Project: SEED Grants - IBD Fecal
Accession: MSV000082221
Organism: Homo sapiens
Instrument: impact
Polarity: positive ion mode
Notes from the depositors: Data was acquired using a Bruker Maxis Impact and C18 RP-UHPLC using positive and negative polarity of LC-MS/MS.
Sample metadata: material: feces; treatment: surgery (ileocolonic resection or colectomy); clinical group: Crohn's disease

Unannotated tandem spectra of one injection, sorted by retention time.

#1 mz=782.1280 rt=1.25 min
	144.0812, 100
	622.0287, 24
	161.1083, 15
	145.0837, 10
	623.0306, 6
	117.0694, 2

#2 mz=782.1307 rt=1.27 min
	144.0805, 100
	622.0260, 24
	161.1067, 21
	145.0851, 16
	623.0288, 4
	624.0425, 2

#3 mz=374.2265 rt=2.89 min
	288.1502, 100
	245.1081, 84
	332.1404, 53
	289.1552, 27
	333.1430, 17
	205.0765, 14
	246.1127, 12
	204.0691, 11
	231.0923, 10
	268.1439, 8
	203.0617, 6
	286.1356, 5
	191.0616, 4
	86.0987, 4
	189.0462, 3
	219.0902, 3
	226.0999, 3
	260.1196, 3
	334.1580, 2
	206.0818, 2
	290.1559, 2
	230.0822, 2
	227.1024, 2
	232.0993, 2
	264.0905, 2
	217.0956, 2
	240.1122, 2
	229.0762, 2

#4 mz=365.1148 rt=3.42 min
	346.1194, 100
	365.1194, 57
	217.0405, 36
	230.0474, 34
	347.1058, 24
	275.0498, 23
	102.0568, 15
	348.1208, 9
	343.1627, 8
	218.0448, 8
	261.0699, 6
	231.0502, 6
	247.0530, 5
	276.0487, 5
	180.1005, 5
	86.0978, 5
	229.0410, 5
	257.0724, 4

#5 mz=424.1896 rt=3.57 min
	180.1021, 100
	124.0754, 14
	303.1698, 11
	181.1051, 11
	304.1760, 3
	138.0916, 2
	179.0949, 2
	299.1060, 1
	125.0791, 1
	182.1093, 1

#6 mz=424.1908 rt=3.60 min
	180.1016, 100
	124.0757, 17
	181.1026, 11
	303.1677, 7
	166.0890, 3
	193.0995, 2
	210.0602, 2
	298.0986, 2
	304.1747, 2
	125.0776, 2

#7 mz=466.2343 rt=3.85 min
	344.1730, 100
	285.1601, 19
	345.1763, 18
	343.1654, 16
	466.2342, 6
	286.1616, 4
	271.1439, 3
	270.1371, 3
	346.1784, 3
	283.1438, 3
	211.1228, 2
	284.1490, 2
	225.1399, 2
	110.0720, 1
	385.0508, 1

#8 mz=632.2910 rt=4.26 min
	332.1401, 100
	180.1020, 54
	301.1538, 42
	333.1474, 18
	314.1310, 12
	302.1591, 6
	181.1148, 6
	315.1337, 4
	122.0596, 4

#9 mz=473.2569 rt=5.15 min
	357.2781, 100
	358.2827, 32
	135.1167, 16
	149.1317, 11
	161.1324, 9
	275.1968, 8
	247.1699, 8
	163.1492, 7
	195.1319, 6
	175.1461, 6
	339.2653, 6
	215.1792, 5
	181.1219, 5
	243.2130, 5
	147.1174, 5
	221.1559, 5
	257.2274, 4
	189.1638, 4
	121.1015, 4
	359.2832, 4
	207.1391, 4
	261.1801, 3
	209.1531, 3
	159.1155, 3

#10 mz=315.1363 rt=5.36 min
	180.1018, 100
	240.0559, 45
	222.0447, 31
	258.0648, 22
	124.0767, 13
	181.1060, 13
	122.0609, 12
	121.0873, 10
	204.0342, 9
	120.0806, 8
	242.0690, 5
	210.0448, 5
	138.0899, 5
	224.0577, 4
	186.0446, 4
	254.0674, 3
	228.0531, 3
	196.0654, 3
	134.0968, 3
	241.0538, 3
	214.0776, 3
	135.1006, 2
	218.0545, 2

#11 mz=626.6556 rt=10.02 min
	623.0314, 100
	624.0339, 67
	541.0065, 19
	625.0346, 11
	190.9012, 9
	542.0117, 7
	394.9681, 6
	478.9974, 4
	476.9965, 4
	540.0079, 4
	475.9925, 4
	456.9938, 4
	559.0213, 4
	560.0225, 4
	477.9952, 3
	393.9712, 3
	479.9997, 3
	269.9324, 2
	458.0044, 2
	414.9754, 2
	415.9784, 2
	351.9598, 2
	622.0190, 2

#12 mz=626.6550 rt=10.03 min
	623.0321, 100
	624.0339, 74
	625.0357, 13
	541.0078, 11
	190.9048, 10
	478.9873, 7
	542.0097, 6
	559.0203, 6
	476.9955, 5
	622.0253, 5
	477.9915, 5
	415.9697, 4
	414.9771, 4
	540.0092, 4
	456.9942, 3
	247.9324, 3
	413.9806, 3
	395.9703, 3
	353.9495, 3
	560.0210, 3
	394.9716, 3
	416.9677, 3
	479.9990, 2
	292.9236, 2
	393.9715, 2
	351.9620, 2
